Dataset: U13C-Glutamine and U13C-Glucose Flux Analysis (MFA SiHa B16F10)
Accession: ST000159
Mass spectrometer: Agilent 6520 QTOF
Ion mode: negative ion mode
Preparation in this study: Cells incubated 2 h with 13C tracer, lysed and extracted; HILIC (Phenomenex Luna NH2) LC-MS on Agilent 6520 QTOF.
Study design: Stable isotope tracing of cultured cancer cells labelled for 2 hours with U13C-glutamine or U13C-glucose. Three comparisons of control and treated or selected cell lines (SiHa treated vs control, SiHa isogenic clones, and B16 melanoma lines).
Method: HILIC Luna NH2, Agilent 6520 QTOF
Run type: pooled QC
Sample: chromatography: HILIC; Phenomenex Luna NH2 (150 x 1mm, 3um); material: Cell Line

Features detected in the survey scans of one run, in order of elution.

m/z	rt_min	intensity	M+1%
347.086	8.86	1.9e3	-
208.041	8.88	4.0e3	-
329.094	8.88	1.6e3	-
245.092	8.88	1.3e3	-
331.100	8.88	1.3e3	-
330.112	8.89	2.0e3	-
804.602	8.91	1.9e3	-
223.045	8.91	1.5e3	-
181.962	8.93	1.3e3	-
444.135	8.93	1.3e3	-
702.532	8.93	1.2e3	-
821.569	8.93	1.2e3	82
263.052	8.98	2.0e3	-
124.992	9.01	2.1e3	-
210.033	9.01	2.0e3	-
289.062	9.01	1.6e3	-
332.091	9.01	1.4e3	-
444.139	9.01	1.4e3	-
519.110	9.01	1.2e3	-
204.064	9.09	1.2e3	-
146.060	9.11	2.1e3	-
347.085	9.11	1.9e3	-
796.556	9.11	1.6e3	60
245.094	9.11	1.5e3	-
820.566	9.13	2.1e3	-
248.041	9.14	2.8e3	-
541.134	9.14	1.2e3	-
778.568	9.16	1.5e3	-
571.495	9.16	1.2e3	-
176.039	9.18	2.2e3	-
389.123	9.18	2.1e3	-
217.027	9.18	1.4e3	-
815.562	9.19	2.7e3	-
134.893	9.19	1.6e3	-
637.207	9.19	1.3e3	-
128.035	9.19	1.2e3	-
223.045	9.21	1.4e3	-
224.009	9.23	1.8e3	-
332.914	9.23	1.2e3	-
330.094	9.24	1.4e3	-
793.567	9.24	1.3e3	-
636.212	9.26	1.3e3	-
372.138	9.26	1.2e3	-
210.929	9.26	1.2e3	-
146.063	9.29	3.1e3	-
332.086	9.29	1.4e3	-
756.551	9.29	1.4e3	-
276.052	9.29	1.3e3	-
316.060	9.29	1.3e3	-
795.554	9.31	1.6e3	-
539.137	9.34	3.1e3	-
783.570	9.34	1.6e3	-
292.072	9.34	1.2e3	-
778.560	9.36	1.3e3	-
289.064	9.38	1.3e3	-
368.244	9.38	1.3e3	-
792.567	9.39	2.1e3	-
754.550	9.39	1.4e3	53
781.569	9.41	2.6e3	-
816.582	9.41	1.6e3	-
846.541	9.43	1.3e3	-
304.063	9.44	2.0e3	-
210.034	9.44	1.9e3	-
794.550	9.48	3.0e3	-
806.987	9.48	1.2e3	-
151.076	9.49	3.1e3	-
806.584	9.49	1.8e3	-
431.173	9.49	1.2e3	-
189.037	9.49	1.2e3	-
114.056	9.54	2.7e3	-
290.063	9.54	1.6e3	-
195.035	9.54	1.2e3	-
127.049	9.56	2.7e3	-
444.138	9.56	1.6e3	-
297.032	9.56	1.3e3	-
327.030	9.59	2.6e3	-
810.558	9.59	1.3e3	73
808.568	9.61	2.6e3	-
255.096	9.63	3.2e3	-
635.208	9.63	2.3e3	-
389.121	9.63	2.2e3	-
152.081	9.63	2.1e3	-
189.035	9.63	1.7e3	-
782.564	9.64	2.5e3	-
148.069	9.64	2.2e3	-
271.095	9.66	2.1e3	-
792.576	9.66	2.0e3	-
218.101	9.66	1.5e3	-
190.052	9.66	1.3e3	-
347.089	9.68	2.9e3	-
346.094	9.68	1.2e3	-
443.131	9.69	4.1e3	-
200.129	9.69	1.3e3	-
195.036	9.69	1.2e3	-
442.134	9.71	3.2e3	-
219.080	9.73	2.4e3	-
330.085	9.74	2.2e3	-
223.048	9.74	1.8e3	-
273.982	9.74	1.4e3	-
306.068	9.74	1.3e3	-
391.121	9.74	1.2e3	-
132.011	9.76	1.5e3	-
519.112	9.76	1.2e3	-
339.038	9.78	1.8e3	-
265.146	9.78	1.6e3	-
317.098	9.79	1.7e3	-
201.061	9.79	1.5e3	-
290.067	9.79	1.5e3	-
333.100	9.79	1.3e3	-
464.297	9.79	1.2e3	46
276.049	9.81	2.4e3	-
278.113	9.81	2.2e3	-
417.168	9.81	1.2e3	-
390.126	9.83	1.7e3	-
276.931	9.83	1.3e3	-
215.036	9.84	3.7e3	-
329.093	9.86	3.6e3	-
259.920	9.86	1.7e3	-
276.935	9.86	1.4e3	-
312.907	9.88	3.2e3	-
333.102	9.88	1.4e3	-
260.918	9.88	1.2e3	-
221.051	9.89	4.1e3	-
316.069	9.89	1.5e3	-
373.124	9.89	1.4e3	-
809.571	9.89	1.4e3	-
288.066	9.91	3.2e3	-
330.084	9.91	2.0e3	-
317.095	9.91	1.7e3	-
314.906	9.91	1.7e3	-
265.144	9.91	1.6e3	30
251.111	9.91	1.3e3	-
365.030	9.91	1.2e3	-
257.924	9.93	2.1e3	-
198.954	9.93	1.6e3	-
331.102	9.94	3.8e3	-
388.130	9.94	3.2e3	-
389.122	9.94	2.7e3	-
232.924	9.94	1.7e3	-
223.048	9.94	1.4e3	-
431.176	9.94	1.3e3	-
263.052	9.96	3.4e3	-
328.150	9.96	2.8e3	-
332.072	9.96	2.6e3	-
210.931	9.96	2.5e3	-
372.135	9.96	1.8e3	-
334.066	9.96	1.3e3	-
374.138	9.96	1.3e3	-
120.037	9.96	1.2e3	-
415.171	9.98	1.5e3	-
816.602	9.98	1.4e3	-
958.972	9.98	1.4e3	-
364.125	9.98	1.4e3	-
402.137	9.98	1.3e3	-
776.406	9.98	1.3e3	81
315.112	9.98	1.2e3	-
791.563	9.99	1.8e3	-
306.071	9.99	1.2e3	-
327.031	10.01	2.5e3	-
217.116	10.03	2.2e3	-
263.161	10.03	1.9e3	-
303.077	10.03	1.4e3	-
219.079	10.04	3.8e3	-
225.084	10.04	2.0e3	-
236.061	10.04	1.7e3	-
775.905	10.04	1.3e3	-
208.068	10.06	3.0e3	-
390.129	10.06	1.6e3	-
300.038	10.08	4.1e3	-
309.083	10.08	3.5e3	29
192.997	10.08	2.3e3	-
269.979	10.08	2.3e3	-
152.001	10.08	1.8e3	-
294.080	10.08	1.4e3	-
391.121	10.08	1.3e3	-
277.068	10.08	1.3e3	-
287.984	10.08	1.3e3	-
768.551	10.09	1.7e3	63
312.091	10.11	2.5e3	-
148.990	10.11	2.0e3	-
311.090	10.11	1.5e3	-
252.088	10.11	1.5e3	-
195.032	10.11	1.4e3	-
117.034	10.13	1.6e3	-
225.028	10.13	1.5e3	-
279.066	10.14	1.7e3	-
291.997	10.16	3.7e3	-
524.297	10.16	2.8e3	-
408.079	10.16	1.9e3	-
130.051	10.16	1.5e3	-
196.009	10.16	1.4e3	-
1010.026	10.16	1.3e3	-
405.071	10.18	2.6e3	33
272.983	10.18	2.1e3	-
422.104	10.18	1.9e3	-
271.998	10.18	1.8e3	-
114.024	10.18	1.7e3	-
290.998	10.18	1.4e3	-
131.047	10.18	1.4e3	-
405.150	10.18	1.3e3	-
